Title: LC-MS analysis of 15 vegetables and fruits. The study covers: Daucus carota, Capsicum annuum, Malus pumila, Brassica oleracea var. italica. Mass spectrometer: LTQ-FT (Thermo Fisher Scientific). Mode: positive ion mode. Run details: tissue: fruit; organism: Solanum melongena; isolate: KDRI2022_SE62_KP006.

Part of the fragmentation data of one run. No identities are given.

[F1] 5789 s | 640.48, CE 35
293.44  0.21
333.43  0.64
335.42  0.33
347.25  0.27
349.03  0.22
388.84  0.22
407.76  0.13
513.32  0.16
605.37  0.13
612.55  0.14
613.46  0.13
622.67  0.49
623.42  1.00
624.42  0.16

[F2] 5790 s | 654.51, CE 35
275.17  0.21
277.24  0.07
293.17  1.00
295.21  0.16
311.09  0.07
383.32  0.07
447.44  0.08
487.39  0.10
569.45  0.06
587.43  0.11
619.29  0.06
635.70  0.22
636.58  0.23
637.44  0.07

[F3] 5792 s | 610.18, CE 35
221.04  0.07
222.06  0.04
267.08  0.24
267.96  0.16
281.01  0.10
282.10  0.09
355.06  0.74
356.05  1.00
371.00  0.05
372.01  0.06
416.15  0.03
489.95  0.03
577.91  0.04
593.45  0.05

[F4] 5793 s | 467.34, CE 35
272.90  0.18
277.43  0.10
295.17  0.44
303.31  0.09
325.26  0.11
353.34  0.10
354.80  0.09
407.36  0.13
413.59  0.15
418.17  0.09
422.84  0.14
432.45  0.09
449.28  1.00
450.20  0.14

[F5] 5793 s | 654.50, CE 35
275.24  0.09
277.16  0.14
293.20  1.00
294.67  0.05
295.30  0.14
383.31  0.04
384.19  0.04
466.94  0.06
469.38  0.05
487.34  0.08
569.51  0.07
587.34  0.12
635.51  0.13
636.59  0.25

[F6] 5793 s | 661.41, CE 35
293.17  0.07
327.49  0.08
336.37  0.08
349.11  0.09
351.27  0.08
367.33  0.08
383.46  0.08
531.37  0.08
572.29  0.07
573.47  0.20
611.96  0.07
625.44  0.08
643.24  1.00
643.99  0.07

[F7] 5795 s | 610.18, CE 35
221.02  0.06
222.04  0.04
266.92  0.21
268.06  0.20
281.04  0.09
282.10  0.06
355.06  0.77
356.03  1.00
370.99  0.03
371.97  0.05
416.09  0.03
577.89  0.04
592.41  0.04
593.94  0.03

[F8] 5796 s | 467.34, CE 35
211.01  0.15
277.17  0.55
295.26  1.00
319.29  0.26
327.13  0.16
342.10  0.17
393.08  0.16
413.51  0.53
415.58  0.25
420.26  0.18
423.27  0.23
431.37  0.76
449.35  0.81
450.42  0.18

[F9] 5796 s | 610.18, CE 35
221.00  0.07
266.91  0.17
267.95  0.06
269.05  0.12
280.97  0.10
282.01  0.04
283.10  0.07
305.39  0.07
355.00  0.55
355.99  0.38
357.11  1.00
372.99  0.04
578.88  0.04
594.28  0.05

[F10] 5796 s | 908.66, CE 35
300.83  0.06
309.13  0.02
344.14  0.03
353.18  0.05
441.17  0.04
485.57  0.02
564.52  0.02
609.20  0.03
723.31  0.06
803.62  0.03
846.51  0.02
891.22  1.00

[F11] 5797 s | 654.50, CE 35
275.16  0.13
277.25  0.09
292.54  0.12
293.29  1.00
295.31  0.14
311.12  0.14
487.36  0.11
569.45  0.08
586.75  0.08
587.46  0.08
605.42  0.11
619.37  0.08
635.60  0.21
636.61  0.35

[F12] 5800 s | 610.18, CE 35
220.97  0.05
267.06  0.20
281.10  0.10
284.97  0.02
355.11  1.00
370.99  0.05
415.07  0.02
